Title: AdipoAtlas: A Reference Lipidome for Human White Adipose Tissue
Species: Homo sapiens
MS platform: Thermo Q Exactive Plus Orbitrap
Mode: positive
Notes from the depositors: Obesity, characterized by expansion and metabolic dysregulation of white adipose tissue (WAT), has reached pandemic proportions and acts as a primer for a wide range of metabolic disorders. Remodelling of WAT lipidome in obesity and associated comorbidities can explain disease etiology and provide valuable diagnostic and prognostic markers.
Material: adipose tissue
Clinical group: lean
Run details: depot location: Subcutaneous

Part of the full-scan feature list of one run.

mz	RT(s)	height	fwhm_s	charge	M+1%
573.708	472	7.5e5	17	1	22
176.142	472	3.2e5	7	-	-
1074.332	473	5.6e5	5	2	80
731.534	473	4.9e5	8	-	-
715.059	473	4.0e5	7	2	82
212.074	473	1.3e6	2	-	-
703.549	473	1.1e6	6	-	-
400.764	473	8.4e5	10	-	-
370.256	473	5.7e5	10	2	54
401.761	473	4.1e5	10	2	60
391.777	474	1.7e6	11	-	-
428.373	474	1.5e6	5	1	33
164.128	474	1.5e6	4	-	-
727.562	474	1.2e6	9	-	-
384.290	474	4.3e5	11	-	-
724.053	474	3.5e5	7	-	-
703.516	474	3.1e5	8	1	31
819.515	474	2.9e5	7	-	-
761.627	474	2.6e5	5	-	-
709.033	475	3.0e5	4	-	-
364.256	475	2.8e5	6	2	60
280.263	475	2.7e5	12	-	-
158.012	476	1.3e6	4	-	-
164.128	476	1.8e6	6	1	7
721.585	476	9.7e5	6	1	46
711.541	476	6.9e5	7	1	34
636.496	476	4.5e5	6	1	37
726.057	476	3.0e5	9	-	-
165.051	477	1.8e6	12	-	-
697.525	477	1.6e6	7	1	45
603.727	477	3.5e5	5	-	-
708.531	477	3.5e5	7	-	-
713.499	477	3.4e5	5	-	-
377.762	477	3.1e5	4	2	43
773.512	477	2.5e5	8	-	-
673.528	477	1.0e6	6	1	48
486.254	477	3.2e5	7	1	26
357.249	478	5.4e5	6	-	-
159.970	479	1.6e6	15	-	-
214.084	479	6.9e5	11	-	-
603.393	479	5.5e5	12	-	-
661.527	479	5.0e5	6	1	45
597.727	479	2.7e5	9	-	-
508.376	480	3.0e6	5	1	27
424.342	480	2.1e6	6	1	25
214.095	480	4.9e5	2	-	-
563.346	481	1.2e6	17	-	-
518.317	481	9.4e5	25	2	62
603.058	481	5.2e5	15	-	-
719.569	481	2.6e6	6	1	45
199.039	481	9.3e5	17	1	11
363.746	481	8.4e5	7	2	37
694.516	481	3.9e5	5	2	78
760.585	481	3.3e5	30	-	-
745.480	481	3.0e5	5	1	46
666.485	481	2.6e5	4	-	-
568.340	482	7.0e5	5	1	28
564.821	482	2.5e5	7	2	66
717.554	482	4.3e5	6	1	56
550.387	482	3.8e5	7	1	39
372.733	482	3.5e5	5	2	40
355.758	482	2.9e5	6	2	59
741.551	482	2.5e5	5	-	-
685.468	483	8.7e5	7	1	46
563.848	483	3.2e5	11	-	-
506.361	483	2.9e6	6	1	30
343.233	483	1.2e6	7	2	36
506.325	483	3.7e5	30	-	-
158.013	484	1.7e6	10	-	-
180.978	484	1.2e6	10	-	-
214.095	484	4.6e5	11	-	-
494.360	485	5.5e5	6	1	23
566.322	485	5.1e5	6	1	39
262.982	485	4.6e5	25	-	-
280.954	485	3.2e5	32	-	-
598.061	485	3.2e5	9	-	-
398.326	485	2.7e6	6	1	20
837.682	485	6.1e5	16	-	-
548.371	485	3.0e5	7	1	29
175.985	487	1.3e6	28	-	-
562.328	487	2.9e5	6	1	33
546.354	488	2.2e6	7	1	28
502.327	488	1.5e6	6	1	29
396.311	488	2.4e5	5	-	-
214.084	488	6.8e5	13	-	-
518.301	488	3.6e5	6	1	29
170.129	488	3.1e5	26	-	-
284.177	489	3.9e5	6	2	41
528.393	489	1.7e6	6	-	-
210.058	489	8.5e5	175	-	-
567.355	489	8.5e5	5	1	31
560.311	489	6.2e5	5	1	23
280.655	489	2.6e5	5	-	-
200.997	490	3.0e6	27	-	-
370.295	490	2.4e6	6	1	21
199.039	490	1.2e6	210	-	-
222.005	490	5.5e5	27	-	-
171.149	490	5.5e5	119	-	-
388.218	490	5.3e5	7	1	18
510.356	491	6.2e5	6	-	-
552.402	491	5.2e5	6	1	27
183.062	491	5.0e5	222	1	14
393.173	491	3.2e5	5	-	-
586.834	491	3.0e5	20	-	-
382.371	492	2.1e6	6	-	-
588.718	492	6.0e5	12	-	-
158.013	493	1.7e6	22	-	-
159.970	493	1.5e6	6	-	-
372.311	494	2.0e6	6	1	22
542.322	494	1.7e6	6	1	30
572.371	494	9.9e5	5	1	41
280.092	494	3.9e5	11	-	-
235.913	494	2.5e5	12	-	-
550.387	494	2.3e6	7	1	23
540.330	494	1.5e6	22	-	-
588.383	494	7.3e5	16	-	-
590.322	494	5.6e5	5	1	29
558.296	494	4.5e5	5	1	24
478.329	494	4.3e5	7	1	24
589.052	494	3.6e5	19	-	-
534.296	496	1.4e6	5	1	22
618.068	496	4.8e5	12	-	-
538.387	496	3.3e5	6	1	26
159.970	496	1.5e6	6	-	-
368.280	496	5.9e5	5	1	28
540.832	497	8.3e5	21	2	34
491.210	497	5.6e5	6	1	29
267.647	497	3.8e5	5	2	23
288.160	497	2.8e5	5	-	-
514.286	497	2.5e5	4	-	-
566.322	497	2.9e6	5	1	29
486.255	497	2.1e6	7	1	21
165.051	497	1.9e6	22	-	-
570.355	497	1.5e6	5	1	33
258.110	497	1.3e6	20	-	-
582.296	497	8.0e5	4	1	27
594.308	497	3.2e5	6	1	36
536.371	497	3.2e5	6	-	-
158.154	498	7.4e5	26	-	-
1041.685	498	4.1e5	3	1	44
198.989	498	3.6e5	158	-	-
290.668	498	2.7e5	5	2	42
548.371	498	1.5e6	7	1	33
562.327	498	1.2e6	5	1	29
617.734	498	4.0e5	21	-	-
1069.716	498	3.6e5	5	-	-
582.424	498	3.2e5	6	-	-
291.647	498	3.2e5	5	-	-
177.055	499	6.0e5	6	-	-
622.339	499	5.0e5	6	-	-
214.095	499	4.1e5	8	-	-
494.324	500	1.7e6	7	1	26
594.486	500	5.7e5	7	-	-
423.162	500	5.3e5	6	-	-
1067.701	500	4.2e5	5	1	86
281.662	500	3.1e5	5	-	-
522.374	500	3.1e5	5	-	-
529.369	500	2.6e5	4	-	-
431.268	500	2.5e5	5	-	-
407.189	501	2.4e6	7	1	19
429.171	501	8.3e5	5	1	23
1074.744	501	6.0e5	4	1	58
620.323	501	5.7e5	6	-	-
1052.762	501	4.0e5	4	1	49
522.334	501	3.9e5	3	-	-
542.336	501	3.8e5	6	-	-
284.678	501	2.5e5	6	-	-
385.207	501	5.6e5	5	1	23
544.851	501	5.0e5	4	-	-
228.069	501	4.6e5	125	-	-
1050.747	501	4.4e5	4	1	81
545.859	501	3.6e5	5	-	-
482.324	502	1.4e6	6	1	31
430.265	502	1.0e6	7	-	-
1072.729	502	9.4e5	5	1	59
627.367	502	7.6e5	6	1	33
280.655	502	5.2e5	7	2	34
289.660	502	4.2e5	5	2	21
548.874	502	3.5e5	4	-	-
580.409	502	3.0e5	7	1	52
550.375	502	5.9e5	7	-	-
1079.773	502	5.5e5	5	1	59
293.182	502	4.9e5	6	2	38
587.452	502	4.6e5	6	1	34
214.095	502	4.4e5	9	-	-
1057.791	502	4.2e5	4	1	52
585.861	502	3.9e5	11	-	-
632.409	502	3.7e5	27	-	-
546.344	502	3.3e5	3	-	-
527.387	502	3.1e5	4	-	-
618.402	502	3.0e5	9	-	-
567.355	503	1.7e6	6	1	28
1065.685	503	3.0e5	5	1	68
511.388	503	2.9e5	4	-	-
621.327	503	2.5e5	4	-	-
560.311	503	1.3e6	6	1	26
284.177	503	8.1e5	6	-	-
510.356	504	2.5e6	6	1	32
159.970	504	1.6e6	4	-	-
529.424	504	5.3e5	5	-	-
177.055	504	5.7e5	95	-	-
1070.714	504	3.3e5	5	1	57
344.280	505	9.3e5	5	1	25
592.470	505	6.2e5	6	1	39
342.264	505	4.2e5	7	1	27
1063.669	505	2.6e5	3	1	73
578.393	505	3.0e5	5	-	-
1047.716	505	2.7e5	5	1	59
575.843	505	2.6e5	4	-	-
558.296	506	9.0e5	6	1	33
468.308	506	5.1e5	7	1	28
478.329	506	4.1e5	8	-	-
1039.669	506	4.1e5	5	1	70
158.973	507	7.9e5	58	-	-
279.647	507	6.0e5	7	2	38
618.307	507	4.2e5	6	1	46
527.815	507	3.5e5	6	2	49
531.843	507	3.4e5	5	2	36
1024.731	507	2.5e5	4	1	67
1037.654	507	9.7e5	6	-	-
1015.672	507	6.4e5	3	1	47
267.647	507	6.1e5	6	-	-
496.355	507	6.1e5	7	1	50
566.454	507	4.1e5	4	1	32
1046.714	507	4.1e5	6	-	-
528.840	507	3.4e5	36	-	-
632.743	507	3.4e5	3	-	-
530.280	507	2.9e5	7	-	-
496.375	507	2.7e5	6	-	-
214.084	508	6.5e5	10	-	-
232.120	508	5.6e5	9	-	-
508.340	508	4.8e5	6	1	31
597.856	508	3.4e5	7	-	-
524.299	508	3.2e5	5	-	-
594.308	509	1.5e6	6	-	-
515.313	509	1.5e6	5	2	45
991.672	509	1.5e6	4	1	51
554.393	509	9.2e5	7	-	-
276.652	509	8.9e5	7	2	32
1038.657	509	6.6e5	4	-	-
527.314	509	6.2e5	5	-	-
288.160	509	4.3e5	5	-	-
612.280	509	3.4e5	6	1	33
507.325	509	3.1e5	5	2	60
526.305	509	2.7e5	4	2	68
578.330	509	3.7e5	7	-	-
1013.654	510	2.3e6	5	1	64
297.166	510	3.4e5	6	-	-
1015.158	510	2.9e5	5	2	174
762.979	510	2.6e5	5	2	63
603.059	510	5.8e5	19	1	22
595.311	510	4.1e5	7	-	-
765.987	510	3.4e5	5	2	81
608.847	510	3.3e5	16	-	-
528.338	511	5.0e5	23	-	-
314.020	511	3.4e5	10	-	-
564.439	511	2.8e5	7	1	40
740.398	511	2.6e5	8	1	36
214.095	513	5.1e5	11	-	-
603.393	513	4.7e5	13	3	61
532.280	513	2.8e5	5	1	45
516.306	514	1.2e6	6	1	32
504.306	514	1.2e6	4	1	25
520.280	514	2.7e5	4	-	-
538.423	514	2.8e5	6	1	34
162.969	515	4.4e5	74	-	-
200.997	516	2.8e6	37	-	-
480.345	516	7.4e5	6	-	-
563.347	516	3.8e5	19	-	-
211.012	518	8.1e5	6	-	-
468.309	519	2.3e6	6	1	25
166.086	519	5.2e5	37	-	-
562.343	519	1.9e6	23	2	58
180.978	519	1.3e6	187	-	-
214.085	520	5.6e5	7	-	-
316.248	521	1.4e6	5	1	19
432.244	521	4.6e5	7	1	18
314.233	521	3.2e5	8	1	20
510.392	522	2.0e6	6	1	28
170.033	523	3.4e5	6	-	-
154.059	524	8.4e5	7	1	4
530.281	525	1.5e6	13	1	24
550.351	525	5.1e5	34	-	-
159.970	525	1.7e6	47	-	-
535.236	525	2.8e5	14	1	25
175.985	526	1.2e6	186	-	-
550.853	527	3.4e5	32	-	-
512.335	528	3.0e5	5	1	25
451.215	529	1.4e6	6	1	18
474.291	529	7.1e5	6	1	19
467.189	529	2.7e5	5	1	28
329.316	529	4.3e5	6	1	24
617.734	529	3.2e5	22	3	118
223.097	531	3.2e5	96	-	-
504.343	531	3.5e5	6	1	28
718.549	537	1.2e6	7	1	39
214.085	537	6.5e5	24	-	-
288.217	540	7.9e5	6	1	16
424.933	540	2.7e5	16	-	-
200.997	541	2.6e6	3	-	-
158.013	541	1.8e6	92	-	-
176.023	541	3.8e5	125	-	-
584.858	542	1.2e6	23	-	-
584.357	544	1.9e6	24	1	25
211.012	544	8.7e5	33	-	-
301.285	546	2.0e6	6	1	17
214.096	549	3.6e5	4	-	-
476.270	549	3.0e5	9	1	21
189.073	551	3.4e5	187	-	-
632.409	551	2.5e5	12	3	91
574.307	552	1.3e6	12	1	28
572.364	553	6.4e5	34	2	56
286.201	554	4.3e5	7	1	16
463.768	554	2.8e5	44	-	-
214.084	554	7.3e5	9	-	-
159.970	555	1.6e6	42	-	-
495.241	556	5.5e5	6	1	22
518.317	556	3.0e5	7	1	24
211.012	557	8.2e5	5	-	-
439.608	557	5.1e5	22	-	-
200.997	562	2.8e6	35	-	-
211.012	563	8.9e5	4	-	-
158.973	563	6.8e5	7	-	-
439.943	563	3.7e5	20	-	-
608.393	567	2.8e5	23	-	-
606.370	569	2.2e6	22	1	24
260.186	569	6.4e5	6	1	13
165.051	569	2.2e6	75	-	-
158.973	571	7.3e5	11	-	-
214.095	571	5.5e5	14	1	11
594.377	572	6.9e5	35	2	56
606.871	573	1.2e6	23	-	-
485.781	573	3.2e5	35	2	50
211.012	577	9.7e5	5	-	-
200.997	579	2.6e6	4	-	-
454.618	581	6.3e5	44	3	44
619.337	581	2.9e5	13	-	-
211.012	582	1.0e6	11	-	-
618.333	583	1.0e6	14	-	-
454.284	583	8.6e5	42	-	-
241.204	584	3.4e5	11	2	28
673.913	584	3.3e5	49	-	-
255.226	586	1.6e6	6	1	13
246.170	588	3.5e5	7	-	-
165.051	590	2.1e6	10	-	-
211.012	591	1.0e6	4	-	-
628.383	592	2.1e6	25	-	-
616.892	592	5.0e5	34	1	15
695.926	592	2.8e5	12	-	-
636.344	592	2.5e5	42	1	33
628.884	593	1.4e6	24	1	14
616.390	593	6.2e5	37	1	28
629.386	594	5.2e5	24	1	13
200.997	595	2.8e6	45	-	-
182.032	595	3.5e5	68	-	-
211.012	596	1.0e6	5	-	-
159.030	597	3.7e5	24	-	-
158.973	599	7.9e5	36	-	-
673.412	600	1.0e6	49	-	-
214.096	601	3.6e5	5	-	-
211.012	604	1.1e6	6	-	-
158.013	605	1.6e6	11	-	-
214.095	605	4.8e5	15	-	-
468.959	606	1.3e6	46	-	-
159.970	606	1.6e6	14	-	-
507.794	607	3.8e5	43	-	-
578.339	607	2.5e6	6	1	24
469.294	609	9.6e5	44	3	48
662.359	609	6.4e5	9	1	30
340.197	609	5.2e5	8	2	32
235.173	610	9.2e5	6	1	13
395.297	610	3.0e5	4	2	37
638.403	610	6.2e5	34	2	69
159.970	611	1.5e6	7	-	-
232.154	611	2.9e5	7	1	19
165.051	612	2.3e6	27	-	-
210.058	612	8.4e5	75	-	-
717.438	612	5.1e5	48	-	-
159.970	615	1.7e6	38	-	-
674.432	616	2.6e5	22	2	73
650.396	617	2.2e6	24	2	66
529.807	617	4.0e5	46	-	-
651.399	618	5.2e5	23	-	-
177.055	618	4.9e5	42	-	-
223.097	618	2.8e5	19	-	-
694.422	619	2.8e6	45	2	70
158.973	621	7.4e5	10	-	-
193.986	621	4.1e5	109	-	-
194.118	622	4.0e5	11	-	-
660.918	622	3.7e5	34	-	-
165.051	622	2.2e6	13	-	-
167.049	623	3.5e5	151	-	-
530.309	623	2.6e5	29	-	-
680.370	623	2.8e5	35	1	31
212.074	628	1.6e6	217	-	-
210.058	628	7.4e5	8	-	-
660.416	629	5.7e5	34	-	-
211.012	629	1.3e6	36	-	-
158.973	629	8.0e5	15	-	-
622.365	631	1.2e6	7	1	30
